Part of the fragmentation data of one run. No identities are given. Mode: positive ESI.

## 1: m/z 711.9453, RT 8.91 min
mz 695.5944 intens 37; mz 694.5905 intens 100; mz 682.9344 intens 15; mz 682.4288 intens 15; mz 670.4319 intens 12; mz 669.4342 intens 22; mz 625.4072 intens 18; mz 414.3114 intens 26; mz 339.2800 intens 9; mz 277.2242 intens 34
mz 233.1947 intens 32; mz 165.0965 intens 12; mz 147.0862 intens 11; mz 128.0755 intens 11

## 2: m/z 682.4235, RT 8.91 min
mz 682.4239 intens 100; mz 670.4472 intens 2; mz 669.4297 intens 5; mz 668.5790 intens 2; mz 625.4137 intens 2; mz 495.2666 intens 2; mz 451.2405 intens 3; mz 407.2112 intens 2; mz 279.2335 intens 2; mz 277.2235 intens 7
mz 233.1965 intens 6; mz 165.0968 intens 3; mz 147.0858 intens 2; mz 121.0695 intens 3

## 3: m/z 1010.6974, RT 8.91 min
mz 1010.6984 intens 100; mz 1008.7144 intens 1; mz 1007.7051 intens 1; mz 1006.6845 intens 1; mz 990.7161 intens 1; mz 989.6976 intens 1; mz 692.4061 intens 1; mz 666.6540 intens 1; mz 386.2969 intens 1; mz 298.2395 intens 1
mz 277.2254 intens 1; mz 255.2224 intens 1; mz 254.2191 intens 2

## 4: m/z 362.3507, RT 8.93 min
mz 362.3508 intens 100; mz 306.2905 intens 2; mz 289.2598 intens 3; mz 168.1439 intens 2; mz 166.1266 intens 3; mz 154.1262 intens 4; mz 140.1111 intens 2; mz 121.1046 intens 4; mz 109.1046 intens 5; mz 107.0875 intens 3
mz 98.0634 intens 5; mz 95.0886 intens 7; mz 93.0742 intens 3; mz 81.0727 intens 5

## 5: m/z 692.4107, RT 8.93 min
mz 692.4105 intens 100; mz 690.4362 intens 1; mz 689.9329 intens 2; mz 670.4399 intens 2; mz 669.4325 intens 5; mz 660.9252 intens 2; mz 660.4139 intens 2; mz 625.4104 intens 2; mz 355.2693 intens 3; mz 277.2227 intens 4
mz 233.1955 intens 5; mz 147.0851 intens 2; mz 133.0897 intens 1; mz 121.0674 intens 1

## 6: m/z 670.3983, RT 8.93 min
mz 670.3975 intens 100; mz 652.5853 intens 1; mz 638.9118 intens 1; mz 638.4127 intens 1; mz 625.4103 intens 4; mz 581.3814 intens 3; mz 537.3597 intens 1; mz 493.3273 intens 1; mz 451.2406 intens 2; mz 407.2170 intens 2
mz 277.2254 intens 3; mz 233.1950 intens 5; mz 165.0961 intens 1; mz 121.0693 intens 2

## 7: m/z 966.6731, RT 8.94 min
mz 966.6728 intens 100; mz 962.6460 intens 1; mz 946.6978 intens 1; mz 945.6888 intens 2; mz 299.2480 intens 1; mz 298.2497 intens 1; mz 255.2218 intens 2; mz 254.2194 intens 3

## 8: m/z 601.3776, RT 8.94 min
mz 601.3770 intens 100; mz 599.4858 intens 3; mz 598.9124 intens 2; mz 598.4701 intens 4; mz 308.3127 intens 3; mz 277.2245 intens 2; mz 266.2916 intens 4; mz 233.1983 intens 5; mz 135.1216 intens 2; mz 121.0696 intens 3

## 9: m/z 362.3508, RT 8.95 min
mz 362.3504 intens 100; mz 306.2866 intens 2; mz 289.2626 intens 2; mz 154.1273 intens 5; mz 128.1104 intens 3; mz 126.0963 intens 3; mz 123.1215 intens 3; mz 121.1043 intens 2; mz 109.1034 intens 4; mz 107.0889 intens 2
mz 98.0642 intens 3; mz 95.0887 intens 5; mz 93.0729 intens 3; mz 81.0735 intens 4

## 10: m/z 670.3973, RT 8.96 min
mz 670.3962 intens 100; mz 668.4236 intens 1; mz 638.9119 intens 1; mz 638.4100 intens 1; mz 626.4122 intens 2; mz 625.4045 intens 4; mz 581.3830 intens 2; mz 537.3529 intens 1; mz 493.3219 intens 1; mz 407.2159 intens 1
mz 371.3768 intens 1; mz 277.2214 intens 4; mz 233.1952 intens 5; mz 121.0673 intens 1

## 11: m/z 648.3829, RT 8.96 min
mz 648.3832 intens 100; mz 626.4141 intens 2; mz 625.4080 intens 6; mz 581.3795 intens 3; mz 537.3541 intens 2; mz 493.3221 intens 2; mz 407.2156 intens 2; mz 308.3145 intens 3; mz 277.2245 intens 3; mz 266.2909 intens 5
mz 234.1984 intens 2; mz 233.1958 intens 5; mz 165.0955 intens 2; mz 121.0676 intens 2

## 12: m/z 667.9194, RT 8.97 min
mz 625.4114 intens 38; mz 582.3777 intens 17; mz 581.3870 intens 21; mz 525.5231 intens 45; mz 524.5164 intens 100; mz 407.2188 intens 16; mz 283.2989 intens 20; mz 282.2969 intens 68; mz 278.2266 intens 18; mz 277.2257 intens 64
mz 241.2766 intens 40; mz 240.2746 intens 86; mz 233.1972 intens 56; mz 121.0683 intens 24

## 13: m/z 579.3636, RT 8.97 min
mz 579.3641 intens 100; mz 451.2428 intens 2; mz 391.3567 intens 1; mz 331.1844 intens 2; mz 277.2224 intens 4; mz 233.1933 intens 3; mz 147.0855 intens 2; mz 137.1382 intens 2; mz 133.0916 intens 3; mz 121.0682 intens 4
mz 109.1032 intens 2; mz 95.0893 intens 2; mz 89.0618 intens 2

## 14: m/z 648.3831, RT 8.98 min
mz 648.3826 intens 100; mz 626.4105 intens 2; mz 625.4062 intens 6; mz 616.3987 intens 2; mz 581.3808 intens 3; mz 537.3545 intens 2; mz 493.3241 intens 2; mz 451.2426 intens 2; mz 308.3135 intens 2; mz 277.2257 intens 4
mz 266.2917 intens 4; mz 234.2003 intens 1; mz 233.1973 intens 6; mz 121.0691 intens 2

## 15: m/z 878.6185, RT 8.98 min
mz 878.6173 intens 100; mz 858.6436 intens 1; mz 857.6414 intens 1; mz 298.2438 intens 1; mz 255.2226 intens 1; mz 254.2179 intens 2

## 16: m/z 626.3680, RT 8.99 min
mz 626.3688 intens 100; mz 624.0507 intens 5; mz 623.0457 intens 21; mz 594.3908 intens 1; mz 582.3809 intens 1; mz 581.3796 intens 4; mz 541.0189 intens 2; mz 540.0197 intens 1; mz 537.3494 intens 2; mz 493.3227 intens 2
mz 449.3038 intens 1; mz 355.0786 intens 1; mz 277.2235 intens 1; mz 233.1965 intens 3

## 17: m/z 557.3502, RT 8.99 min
mz 557.3489 intens 100; mz 277.2252 intens 2; mz 233.1973 intens 4; mz 149.1355 intens 2; mz 121.0681 intens 3; mz 105.0733 intens 2

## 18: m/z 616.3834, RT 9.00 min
mz 616.3832 intens 100; mz 581.3842 intens 2; mz 558.0339 intens 7; mz 540.0184 intens 22; mz 477.9991 intens 6; mz 455.9907 intens 6; mz 451.2425 intens 3; mz 415.9807 intens 3; mz 393.9800 intens 3; mz 333.9561 intens 2
mz 331.9648 intens 2; mz 277.2210 intens 4; mz 233.1972 intens 5; mz 121.0689 intens 3

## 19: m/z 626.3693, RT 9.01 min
mz 626.3690 intens 100; mz 624.0502 intens 7; mz 623.0457 intens 26; mz 594.3841 intens 1; mz 582.3852 intens 1; mz 581.3810 intens 4; mz 541.0186 intens 3; mz 537.3516 intens 3; mz 493.3246 intens 2; mz 449.2952 intens 1
mz 277.2240 intens 2; mz 234.1986 intens 1; mz 233.1956 intens 4; mz 121.0678 intens 2

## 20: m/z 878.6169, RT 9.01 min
mz 878.6168 intens 100; mz 858.6435 intens 1; mz 857.6397 intens 1; mz 298.2425 intens 1; mz 255.2227 intens 1; mz 254.2175 intens 2

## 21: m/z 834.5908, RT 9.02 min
mz 834.5901 intens 100; mz 814.6177 intens 1; mz 255.2223 intens 1; mz 254.2179 intens 1

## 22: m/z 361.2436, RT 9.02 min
mz 361.2425 intens 100; mz 359.2286 intens 4; mz 184.8953 intens 4; mz 95.0853 intens 3; mz 83.0892 intens 3

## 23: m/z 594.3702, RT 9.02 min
mz 594.3697 intens 100; mz 582.3890 intens 2; mz 581.3831 intens 4; mz 318.2224 intens 2; mz 316.2033 intens 2; mz 277.2239 intens 3; mz 233.1965 intens 4; mz 165.0974 intens 2; mz 147.0916 intens 2; mz 121.0668 intens 4
mz 111.1220 intens 2; mz 111.0078 intens 1; mz 93.0736 intens 2

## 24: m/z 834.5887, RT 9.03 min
mz 834.5887 intens 100; mz 814.6113 intens 1; mz 255.2203 intens 1; mz 254.2170 intens 2

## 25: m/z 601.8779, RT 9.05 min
mz 598.4685 intens 19; mz 582.3809 intens 18; mz 581.3771 intens 58; mz 538.3604 intens 19; mz 537.3527 intens 35; mz 493.3283 intens 53; mz 449.2896 intens 46; mz 405.2749 intens 18; mz 277.2226 intens 46; mz 233.1960 intens 100
mz 165.0962 intens 31; mz 147.0847 intens 25; mz 133.0899 intens 19; mz 121.0692 intens 34

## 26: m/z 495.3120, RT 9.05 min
mz 495.3129 intens 54; mz 493.3240 intens 100

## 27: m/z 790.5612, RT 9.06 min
mz 790.5616 intens 100; mz 770.5860 intens 1; mz 255.2215 intens 1; mz 254.2176 intens 1

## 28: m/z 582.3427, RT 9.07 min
mz 582.3406 intens 100; mz 563.3696 intens 1; mz 558.0338 intens 2; mz 538.3580 intens 3; mz 537.3542 intens 6; mz 519.3318 intens 2; mz 494.3249 intens 1; mz 493.3240 intens 6; mz 475.3156 intens 2; mz 449.2955 intens 2
mz 233.1963 intens 2; mz 164.9222 intens 2; mz 147.0830 intens 1; mz 121.0664 intens 2

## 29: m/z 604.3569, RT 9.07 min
mz 604.3547 intens 100; mz 602.3698 intens 2; mz 601.4713 intens 2; mz 581.3754 intens 4; mz 537.3562 intens 2; mz 534.4442 intens 2; mz 493.3246 intens 4; mz 387.2579 intens 2; mz 277.2201 intens 4; mz 240.2730 intens 2
mz 233.1957 intens 7; mz 165.0993 intens 2; mz 161.1381 intens 2; mz 121.0677 intens 3

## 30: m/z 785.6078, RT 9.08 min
mz 770.5840 intens 3; mz 769.5811 intens 16; mz 768.5805 intens 32; mz 656.4514 intens 5; mz 587.4101 intens 7; mz 586.4094 intens 21; mz 342.2727 intens 4; mz 299.2509 intens 4; mz 298.2447 intens 24; mz 277.2230 intens 7
mz 255.2210 intens 17; mz 254.2172 intens 100

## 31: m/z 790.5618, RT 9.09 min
mz 790.5613 intens 100; mz 255.2213 intens 1; mz 254.2172 intens 1

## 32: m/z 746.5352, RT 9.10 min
mz 746.5344 intens 100

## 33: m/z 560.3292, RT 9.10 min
mz 560.3268 intens 100; mz 557.4553 intens 5; mz 557.4221 intens 5; mz 538.3654 intens 4; mz 537.3488 intens 10; mz 494.3283 intens 5; mz 493.3241 intens 4; mz 449.3008 intens 3; mz 277.2288 intens 2; mz 233.1954 intens 3
mz 184.8946 intens 2; mz 165.0928 intens 3; mz 147.0849 intens 2; mz 95.0893 intens 3

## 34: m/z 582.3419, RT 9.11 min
mz 558.0298 intens 31; mz 537.3417 intens 25; mz 493.3232 intens 39; mz 449.3023 intens 27; mz 282.2934 intens 33; mz 240.2718 intens 60; mz 164.9232 intens 100; mz 142.9426 intens 21

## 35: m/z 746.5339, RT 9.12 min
mz 746.5342 intens 100; mz 493.3238 intens 1

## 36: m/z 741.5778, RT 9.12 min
mz 739.4883 intens 11; mz 726.5555 intens 4; mz 725.5570 intens 14; mz 724.5514 intens 23; mz 612.4247 intens 6; mz 543.3828 intens 7; mz 542.3825 intens 20; mz 386.2977 intens 5; mz 299.2473 intens 4; mz 298.2445 intens 18
mz 277.2206 intens 4; mz 255.2219 intens 13; mz 254.2172 intens 100; mz 233.1985 intens 4

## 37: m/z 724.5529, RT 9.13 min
mz 721.5081 intens 5; mz 612.4227 intens 4; mz 543.3848 intens 7; mz 542.3782 intens 24; mz 430.3245 intens 4; mz 386.3020 intens 5; mz 313.2842 intens 4; mz 298.2453 intens 16; mz 280.8437 intens 6; mz 277.2239 intens 9
mz 255.2211 intens 11; mz 254.2176 intens 100; mz 233.1929 intens 8; mz 163.1162 intens 3

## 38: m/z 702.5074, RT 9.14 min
mz 702.5067 intens 100; mz 449.2984 intens 1

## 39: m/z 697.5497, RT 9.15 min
mz 695.5346 intens 6; mz 681.5235 intens 12; mz 680.5247 intens 21; mz 678.5955 intens 7; mz 568.3959 intens 6; mz 499.3586 intens 9; mz 498.3546 intens 34; mz 449.2968 intens 6; mz 386.2326 intens 4; mz 320.3035 intens 3
mz 298.2458 intens 17; mz 255.2196 intens 17; mz 254.2174 intens 100; mz 233.1953 intens 3

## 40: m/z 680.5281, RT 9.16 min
mz 678.5956 intens 32; mz 568.3954 intens 4; mz 540.5389 intens 5; mz 539.5311 intens 17; mz 538.5304 intens 36; mz 536.5175 intens 7; mz 499.3549 intens 14; mz 498.3555 intens 41; mz 386.2256 intens 9; mz 298.2438 intens 22
mz 255.2204 intens 22; mz 254.2175 intens 100; mz 233.1983 intens 7; mz 142.9428 intens 9

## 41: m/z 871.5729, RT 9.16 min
mz 871.5724 intens 100; mz 868.6942 intens 1; mz 868.6164 intens 1; mz 445.3598 intens 1; mz 279.2340 intens 1; mz 269.2780 intens 2; mz 268.2816 intens 8; mz 233.1933 intens 1; mz 226.2611 intens 2

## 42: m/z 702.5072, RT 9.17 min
mz 702.5073 intens 100; mz 449.2981 intens 1; mz 320.3038 intens 1

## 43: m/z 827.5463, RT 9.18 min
mz 827.5466 intens 100; mz 825.5618 intens 1; mz 824.5817 intens 1; mz 566.5654 intens 2; mz 277.2300 intens 1; mz 269.2840 intens 1; mz 268.2835 intens 3; mz 226.2585 intens 1

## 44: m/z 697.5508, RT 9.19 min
mz 695.5361 intens 12; mz 695.4649 intens 100; mz 678.5993 intens 3; mz 498.3584 intens 6; mz 321.2495 intens 4; mz 254.2178 intens 16

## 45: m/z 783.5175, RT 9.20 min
mz 783.5176 intens 100; mz 781.5525 intens 1; mz 780.6534 intens 1; mz 780.5576 intens 1; mz 779.6477 intens 1; mz 524.5148 intens 1; mz 464.2921 intens 1; mz 357.2879 intens 1; mz 310.3183 intens 1; mz 309.3154 intens 2
mz 308.3122 intens 3; mz 277.2260 intens 1; mz 267.2947 intens 1; mz 266.2915 intens 2

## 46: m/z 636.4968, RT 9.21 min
mz 636.4917 intens 7; mz 634.1616 intens 7; mz 633.4865 intens 5; mz 633.1672 intens 10; mz 495.5082 intens 9; mz 494.5024 intens 16; mz 455.3300 intens 12; mz 454.3272 intens 46; mz 342.1981 intens 17; mz 298.2462 intens 25
mz 277.2235 intens 5; mz 255.2220 intens 17; mz 254.2170 intens 100; mz 165.0961 intens 9

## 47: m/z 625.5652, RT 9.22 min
mz 625.5636 intens 5; mz 624.0463 intens 8; mz 623.0449 intens 36; mz 622.0419 intens 100; mz 558.0271 intens 5; mz 541.0241 intens 4; mz 540.0180 intens 16; mz 477.9979 intens 5; mz 476.0089 intens 4; mz 455.9966 intens 4
mz 393.9789 intens 4; mz 383.3342 intens 3; mz 365.3251 intens 4; mz 115.0896 intens 7

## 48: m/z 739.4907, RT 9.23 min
mz 739.4910 intens 100; mz 737.5538 intens 1; mz 737.5004 intens 1; mz 736.5443 intens 2; mz 433.2389 intens 1; mz 308.3062 intens 1; mz 306.2907 intens 1; mz 164.9244 intens 2

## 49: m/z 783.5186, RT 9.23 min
mz 783.5182 intens 100; mz 781.5581 intens 2; mz 780.6593 intens 4; mz 779.6464 intens 3; mz 524.5171 intens 2; mz 523.5287 intens 1; mz 464.2924 intens 5; mz 357.2853 intens 2; mz 310.3170 intens 1; mz 309.3168 intens 4
mz 308.3102 intens 3; mz 277.2206 intens 4; mz 267.2938 intens 3; mz 266.2903 intens 5

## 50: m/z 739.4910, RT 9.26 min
mz 739.4924 intens 100; mz 737.5677 intens 1; mz 737.4828 intens 1; mz 736.5583 intens 3; mz 669.4193 intens 1; mz 488.2865 intens 1; mz 433.2422 intens 1; mz 427.3335 intens 1; mz 401.3037 intens 1; mz 308.2970 intens 1
mz 164.9246 intens 2; mz 142.9445 intens 1; mz 135.1208 intens 1; mz 121.1070 intens 1

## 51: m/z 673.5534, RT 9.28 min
mz 671.4406 intens 31; mz 670.4363 intens 72; mz 358.2910 intens 28; mz 357.2865 intens 100; mz 356.2784 intens 23; mz 355.2717 intens 79; mz 339.2754 intens 16; mz 337.2608 intens 21; mz 309.2647 intens 28; mz 283.2699 intens 17
mz 265.2595 intens 16; mz 215.1855 intens 15; mz 163.1528 intens 16; mz 149.1368 intens 20

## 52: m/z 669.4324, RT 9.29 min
mz 669.4321 intens 100; mz 371.3733 intens 5; mz 359.0346 intens 4; mz 357.2871 intens 26; mz 356.2727 intens 4; mz 355.2723 intens 18; mz 341.0269 intens 5; mz 337.2639 intens 4; mz 309.2637 intens 8; mz 263.2466 intens 4
mz 245.2311 intens 4; mz 163.1521 intens 4; mz 149.1354 intens 4; mz 109.1048 intens 4

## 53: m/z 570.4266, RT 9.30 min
mz 570.4238 intens 100; mz 568.5121 intens 6; mz 500.4590 intens 12; mz 428.3404 intens 5; mz 427.3243 intens 9; mz 311.3317 intens 4; mz 164.9233 intens 35; mz 142.9424 intens 3; mz 121.1049 intens 4

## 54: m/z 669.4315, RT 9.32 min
mz 669.4322 intens 100; mz 373.2810 intens 5; mz 371.3742 intens 7; mz 357.2857 intens 7; mz 356.2740 intens 12; mz 355.2711 intens 51; mz 337.2605 intens 15; mz 310.2691 intens 5; mz 309.2645 intens 26; mz 283.2720 intens 5
mz 245.1590 intens 9; mz 215.1850 intens 5; mz 149.1363 intens 5; mz 135.1194 intens 6

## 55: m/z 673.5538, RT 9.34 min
mz 671.4407 intens 8; mz 670.4387 intens 19; mz 373.2830 intens 8; mz 357.2842 intens 12; mz 356.2742 intens 29; mz 355.2712 intens 100; mz 338.2648 intens 11; mz 337.2597 intens 33; mz 310.2683 intens 12; mz 309.2645 intens 47
mz 245.1589 intens 16; mz 227.1497 intens 6; mz 215.1836 intens 8; mz 145.1054 intens 6

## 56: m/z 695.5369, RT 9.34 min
mz 695.5364 intens 100; mz 693.6210 intens 1; mz 693.5215 intens 7; mz 678.6011 intens 2; mz 522.5378 intens 1; mz 416.3263 intens 1; mz 414.3094 intens 2; mz 397.2763 intens 1; mz 396.2691 intens 1; mz 395.2650 intens 5
mz 357.2860 intens 1; mz 337.2437 intens 2; mz 321.2527 intens 2; mz 135.1192 intens 1

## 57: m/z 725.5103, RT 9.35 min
mz 725.5112 intens 100; mz 723.5976 intens 2; mz 723.5101 intens 3; mz 722.5420 intens 2; mz 668.5646 intens 2; mz 466.3073 intens 2; mz 427.3234 intens 3; mz 357.2825 intens 1; mz 337.2625 intens 1; mz 313.2833 intens 1
mz 297.2494 intens 1; mz 259.2191 intens 2; mz 255.2127 intens 2; mz 142.9400 intens 1

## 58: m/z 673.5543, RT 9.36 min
mz 671.4374 intens 13; mz 670.4348 intens 27; mz 373.2804 intens 10; mz 357.2857 intens 24; mz 356.2754 intens 27; mz 355.2707 intens 100; mz 337.2579 intens 34; mz 310.2676 intens 15; mz 309.2644 intens 48; mz 279.2370 intens 9
mz 265.2570 intens 11; mz 245.1583 intens 15; mz 149.1365 intens 14; mz 145.1038 intens 10

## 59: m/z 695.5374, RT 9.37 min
mz 695.5369 intens 100; mz 693.5269 intens 10; mz 679.5898 intens 2; mz 678.5955 intens 2; mz 522.5297 intens 2; mz 414.3072 intens 3; mz 397.2915 intens 2; mz 396.2685 intens 2; mz 395.2671 intens 2; mz 338.2519 intens 2
mz 337.2443 intens 8; mz 323.2605 intens 5; mz 319.2344 intens 1; mz 282.2872 intens 2

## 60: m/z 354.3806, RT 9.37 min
mz 354.3814 intens 100; mz 285.3041 intens 8; mz 284.3032 intens 40; mz 199.1545 intens 2

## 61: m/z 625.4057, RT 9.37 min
mz 625.4046 intens 18; mz 623.0447 intens 26; mz 622.0420 intens 100; mz 558.0281 intens 4; mz 540.0161 intens 11; mz 477.9996 intens 5

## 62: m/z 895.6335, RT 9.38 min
mz 895.6326 intens 100; mz 893.6768 intens 1; mz 893.5907 intens 1; mz 892.6978 intens 2; mz 891.6814 intens 1; mz 693.6352 intens 1; mz 294.3060 intens 1; mz 228.2112 intens 2; mz 227.2040 intens 4

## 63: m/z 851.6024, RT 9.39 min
mz 851.6028 intens 100; mz 848.6559 intens 1; mz 228.2093 intens 2; mz 227.2072 intens 3

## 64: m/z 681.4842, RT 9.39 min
mz 681.4843 intens 100; mz 679.5884 intens 2; mz 678.5975 intens 2; mz 539.5369 intens 21; mz 538.5312 intens 57; mz 537.5211 intens 4; mz 520.5203 intens 3; mz 326.3132 intens 6; mz 312.2962 intens 4; mz 142.9424 intens 3

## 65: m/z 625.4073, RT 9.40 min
mz 625.4047 intens 21; mz 623.0450 intens 27; mz 622.0417 intens 100; mz 558.0268 intens 4; mz 540.0181 intens 11; mz 477.9990 intens 5; mz 393.9789 intens 3

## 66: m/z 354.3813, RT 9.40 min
mz 354.3832 intens 100; mz 285.3052 intens 14; mz 284.3007 intens 25; mz 135.1198 intens 6; mz 121.0984 intens 5; mz 121.0686 intens 7; mz 95.0900 intens 6

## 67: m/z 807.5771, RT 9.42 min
mz 807.5764 intens 100; mz 804.6271 intens 1; mz 296.3104 intens 1; mz 228.2092 intens 2; mz 227.2065 intens 3

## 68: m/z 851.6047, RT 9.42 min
mz 851.6045 intens 100; mz 849.7166 intens 1; mz 849.6115 intens 2; mz 848.6132 intens 1; mz 847.5918 intens 1; mz 795.5942 intens 1; mz 793.4796 intens 1; mz 360.2481 intens 1; mz 277.2155 intens 1; mz 234.1981 intens 1
mz 233.1971 intens 1; mz 228.2092 intens 2; mz 227.2043 intens 3; mz 142.9409 intens 1

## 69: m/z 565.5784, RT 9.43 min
mz 565.5792 intens 10; mz 328.3494 intens 4; mz 327.3438 intens 28; mz 311.3210 intens 18; mz 310.3178 intens 100; mz 309.3321 intens 17; mz 300.3155 intens 4; mz 299.3124 intens 23; mz 283.2917 intens 18; mz 282.2862 intens 100
mz 281.3012 intens 22

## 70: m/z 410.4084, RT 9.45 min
mz 229.2408 intens 17; mz 228.2374 intens 100; mz 210.2266 intens 12

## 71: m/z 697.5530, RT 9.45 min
mz 697.5524 intens 100; mz 695.5350 intens 16; mz 694.5917 intens 2; mz 694.5278 intens 1; mz 678.5938 intens 1; mz 414.3104 intens 1; mz 399.2881 intens 1; mz 398.2856 intens 6; mz 397.2804 intens 28; mz 324.2667 intens 6
mz 323.2631 intens 32; mz 322.2556 intens 2; mz 321.2478 intens 7

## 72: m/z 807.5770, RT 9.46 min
mz 807.5764 intens 100; mz 805.5335 intens 1; mz 804.6285 intens 1; mz 804.5116 intens 1; mz 449.2656 intens 1; mz 357.2829 intens 1; mz 296.3103 intens 1; mz 254.2875 intens 1; mz 233.1938 intens 1; mz 228.2087 intens 2
mz 227.2079 intens 3

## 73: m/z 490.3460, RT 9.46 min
mz 490.3457 intens 100; mz 473.3398 intens 1; mz 472.3376 intens 3; mz 210.0468 intens 1; mz 209.0533 intens 2; mz 208.0471 intens 17; mz 165.0948 intens 1

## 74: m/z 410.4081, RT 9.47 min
mz 229.2406 intens 16; mz 228.2375 intens 100; mz 210.2265 intens 14

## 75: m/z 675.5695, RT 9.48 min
mz 538.5325 intens 7; mz 359.2934 intens 4; mz 358.2886 intens 27; mz 357.2862 intens 100; mz 339.2749 intens 6; mz 321.2659 intens 5; mz 299.2650 intens 11; mz 283.2688 intens 4; mz 281.2530 intens 6; mz 275.2076 intens 4
mz 261.1900 intens 4; mz 247.1743 intens 7; mz 221.1589 intens 6; mz 215.1846 intens 5

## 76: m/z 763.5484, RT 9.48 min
mz 763.5487 intens 100; mz 228.2093 intens 2; mz 227.2059 intens 2

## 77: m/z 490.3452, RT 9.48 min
mz 490.3448 intens 100; mz 473.3422 intens 1; mz 472.3398 intens 2; mz 210.0513 intens 1; mz 209.0526 intens 3; mz 208.0477 intens 16; mz 187.0433 intens 1; mz 181.0350 intens 1

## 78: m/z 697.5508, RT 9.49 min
mz 697.5488 intens 32; mz 695.5364 intens 100; mz 398.2815 intens 4; mz 397.2812 intens 10; mz 323.2640 intens 7; mz 322.2506 intens 11; mz 321.2474 intens 57

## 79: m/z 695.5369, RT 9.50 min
mz 695.5352 intens 100; mz 680.6144 intens 3; mz 414.3099 intens 4; mz 398.2817 intens 3; mz 397.2802 intens 13; mz 323.2622 intens 7; mz 322.2498 intens 15; mz 321.2474 intens 70; mz 310.3285 intens 5; mz 268.3048 intens 8
mz 227.2067 intens 8

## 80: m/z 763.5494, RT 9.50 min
mz 763.5486 intens 100; mz 760.5988 intens 1; mz 760.4876 intens 1; mz 414.3048 intens 1; mz 228.2087 intens 2; mz 227.2072 intens 2

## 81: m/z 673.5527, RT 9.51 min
mz 671.4402 intens 9; mz 670.4347 intens 22; mz 358.2898 intens 27; mz 357.2861 intens 100; mz 299.2650 intens 24; mz 281.2545 intens 14; mz 275.2064 intens 7; mz 265.2601 intens 5; mz 263.2425 intens 5; mz 261.1890 intens 6
mz 245.2327 intens 4; mz 221.1579 intens 6; mz 163.1518 intens 7; mz 149.1363 intens 6

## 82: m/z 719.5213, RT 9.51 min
mz 719.5215 intens 100; mz 265.2774 intens 1; mz 264.2740 intens 2; mz 228.2076 intens 1; mz 227.2051 intens 1

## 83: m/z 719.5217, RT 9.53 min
mz 719.5215 intens 100; mz 264.2744 intens 1; mz 228.2094 intens 1; mz 227.2049 intens 1

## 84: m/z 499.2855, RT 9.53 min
mz 499.2850 intens 100; mz 497.3634 intens 25; mz 496.3338 intens 5

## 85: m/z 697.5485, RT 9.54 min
mz 697.5522 intens 100; mz 695.5353 intens 52; mz 694.5823 intens 4; mz 694.5410 intens 3; mz 680.6129 intens 9; mz 414.3085 intens 7; mz 398.2832 intens 4; mz 397.2781 intens 6; mz 323.2669 intens 10; mz 322.2508 intens 7
mz 321.2469 intens 32; mz 228.2104 intens 6; mz 227.2051 intens 22; mz 112.0781 intens 3

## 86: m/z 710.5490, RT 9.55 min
mz 431.3071 intens 16; mz 430.3035 intens 49; mz 412.2916 intens 26; mz 356.2745 intens 23; mz 355.2704 intens 97; mz 338.2635 intens 16; mz 337.2606 intens 52; mz 319.2487 intens 11; mz 310.2676 intens 22; mz 309.2644 intens 100
mz 245.1589 intens 21; mz 227.2048 intens 13; mz 227.1481 intens 15; mz 145.1052 intens 20

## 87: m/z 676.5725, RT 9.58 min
mz 358.2896 intens 25; mz 357.2862 intens 100; mz 339.2751 intens 13; mz 321.2643 intens 6; mz 311.2799 intens 6; mz 283.2689 intens 7; mz 275.2077 intens 6; mz 265.2575 intens 8; mz 261.1912 intens 8; mz 247.1741 intens 6
mz 215.1837 intens 7; mz 161.1367 intens 5; mz 149.1359 intens 6; mz 135.1197 intens 6

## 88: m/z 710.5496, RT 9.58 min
mz 431.3073 intens 12; mz 430.3043 intens 50; mz 412.2932 intens 21; mz 356.2727 intens 23; mz 355.2701 intens 84; mz 338.2609 intens 12; mz 337.2607 intens 52; mz 319.2489 intens 14; mz 310.2676 intens 16; mz 309.2645 intens 100
mz 245.1592 intens 16; mz 227.1480 intens 14; mz 149.1350 intens 12; mz 145.1048 intens 16

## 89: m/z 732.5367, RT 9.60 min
mz 732.5414 intens 100; mz 730.5461 intens 7; mz 717.5421 intens 11; mz 716.5384 intens 22; mz 436.2943 intens 12; mz 414.3106 intens 8; mz 359.3011 intens 20; mz 358.2913 intens 11; mz 357.2858 intens 51; mz 339.2761 intens 8
mz 310.3302 intens 7; mz 268.3066 intens 10; mz 247.1728 intens 6; mz 149.1349 intens 10

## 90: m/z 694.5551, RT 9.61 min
mz 416.3174 intens 5; mz 415.3122 intens 32; mz 414.3089 intens 100; mz 340.2791 intens 9; mz 339.2752 intens 37; mz 321.2608 intens 16; mz 318.2147 intens 5; mz 243.2154 intens 5; mz 229.1644 intens 7; mz 215.1840 intens 13
mz 201.1683 intens 15; mz 175.1523 intens 5; mz 158.0854 intens 8; mz 149.1372 intens 7

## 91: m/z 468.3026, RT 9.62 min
mz 468.3026 intens 100; mz 401.2440 intens 4; mz 400.2416 intens 10; mz 332.1777 intens 6; mz 331.1651 intens 3; mz 276.1105 intens 4; mz 264.1091 intens 5; mz 248.0792 intens 6; mz 234.0637 intens 10; mz 220.0482 intens 4
mz 210.0455 intens 3; mz 209.0523 intens 14; mz 208.0471 intens 65; mz 181.0352 intens 3

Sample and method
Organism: Homo sapiens
Instrument: maXis
Preparation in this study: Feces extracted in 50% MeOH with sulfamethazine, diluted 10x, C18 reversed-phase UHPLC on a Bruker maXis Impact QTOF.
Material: feces
Extract: 50% methanol
Clinical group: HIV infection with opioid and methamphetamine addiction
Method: C18 RP-UHPLC, Bruker maXis Impact
Treatment: with buffer
Data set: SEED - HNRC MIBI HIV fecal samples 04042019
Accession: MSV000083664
